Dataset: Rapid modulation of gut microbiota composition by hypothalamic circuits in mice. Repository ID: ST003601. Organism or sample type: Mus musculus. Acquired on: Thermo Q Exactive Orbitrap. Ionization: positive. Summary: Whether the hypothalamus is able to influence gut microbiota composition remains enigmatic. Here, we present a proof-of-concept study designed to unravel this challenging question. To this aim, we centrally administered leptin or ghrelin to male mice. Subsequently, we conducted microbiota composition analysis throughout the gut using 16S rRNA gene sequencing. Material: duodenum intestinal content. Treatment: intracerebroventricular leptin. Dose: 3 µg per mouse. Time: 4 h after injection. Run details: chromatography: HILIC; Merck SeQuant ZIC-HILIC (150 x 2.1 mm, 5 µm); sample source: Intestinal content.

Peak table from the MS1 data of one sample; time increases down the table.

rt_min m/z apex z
2.57 86.024 4.1e4 -
2.57 199.180 4.0e4 -
2.62 118.086 1.4e6 -
2.62 403.218 9.5e5 -
2.62 276.101 5.1e5 -
2.62 146.027 3.1e5 -
2.62 788.543 2.9e5 1
2.62 292.121 2.4e5 -
2.62 790.557 1.8e5 1
2.62 207.057 1.7e5 -
2.62 226.143 1.7e5 -
2.62 303.155 1.7e5 -
2.62 742.537 1.2e5 1
2.62 348.147 1.2e5 -
2.62 375.168 1.1e5 -
2.62 212.164 9.1e4 -
2.62 318.165 7.1e4 -
2.62 173.085 6.7e4 -
2.62 97.076 5.4e4 -
2.62 144.175 3.7e4 -
2.62 400.321 3.0e4 -
2.62 131.081 3.0e4 -
2.62 97.040 3.0e4 -
2.67 118.068 6.2e5 -
2.67 189.087 4.4e5 -
2.67 512.307 3.1e5 -
2.67 513.298 2.9e5 1
2.67 666.384 2.5e5 1
2.67 263.085 1.9e5 -
2.67 139.050 1.5e5 -
2.67 114.055 1.2e5 -
2.67 628.404 1.2e5 -
2.67 411.260 1.0e5 -
2.67 534.309 6.1e4 -
2.67 389.185 6.1e4 -
2.67 822.563 5.6e4 -
2.67 348.184 3.4e4 -
2.73 466.316 1.2e6 1
2.73 102.091 7.1e5 -
2.73 367.153 3.1e5 -
2.73 152.054 2.9e5 -
2.73 132.048 1.8e5 -
2.73 234.133 1.3e5 -
2.73 294.082 1.3e5 -
2.73 438.269 1.0e5 -
2.73 746.569 9.7e4 -
2.73 282.083 8.5e4 -
2.73 306.279 4.8e4 -
2.73 95.057 4.5e4 -
2.73 208.097 3.5e4 -
2.73 212.139 2.8e4 -
2.73 156.072 2.6e4 -
2.78 331.205 8.6e5 1
2.78 416.213 6.5e5 1
2.78 130.050 5.7e5 -
2.78 498.324 4.1e5 -
2.78 433.240 2.3e5 -
2.78 245.095 1.5e5 -
2.78 718.537 1.4e5 1
2.78 417.180 9.8e4 -
2.78 316.186 7.5e4 -
2.84 184.060 9.2e5 1
2.84 228.086 3.2e5 -
2.84 294.206 2.6e5 -
2.84 201.123 1.8e5 -
2.84 175.107 1.5e5 -
2.84 189.123 1.2e5 -
2.84 462.233 1.1e5 -
2.84 199.108 1.0e5 -
2.84 388.207 1.0e5 -
2.84 212.091 8.6e4 -
2.84 655.276 7.4e4 -
2.84 166.050 6.6e4 -
2.84 494.257 5.7e4 -
2.84 171.113 5.5e4 -
2.84 415.218 5.4e4 -
2.84 583.254 5.1e4 -
2.84 346.197 4.9e4 -
2.84 89.071 3.9e4 -
2.84 170.096 3.4e4 -
2.84 209.138 3.0e4 -
2.84 87.055 2.8e4 -
2.89 290.117 1.0e6 -
2.89 325.212 9.3e5 1
2.89 661.355 8.6e5 1
2.89 464.282 7.7e5 -
2.89 163.058 6.9e5 -
2.89 145.032 6.4e5 -
2.89 330.202 6.2e5 -
2.89 327.100 4.4e5 -
2.89 229.118 4.4e5 1
2.89 326.134 3.0e5 -
2.89 203.102 2.7e5 -
2.89 428.250 2.5e5 1
2.89 114.037 2.5e5 -
2.89 165.062 2.1e5 -
2.89 116.053 2.1e5 -
2.89 163.056 2.0e5 -
2.89 122.027 1.5e5 -
2.89 91.053 1.4e5 -
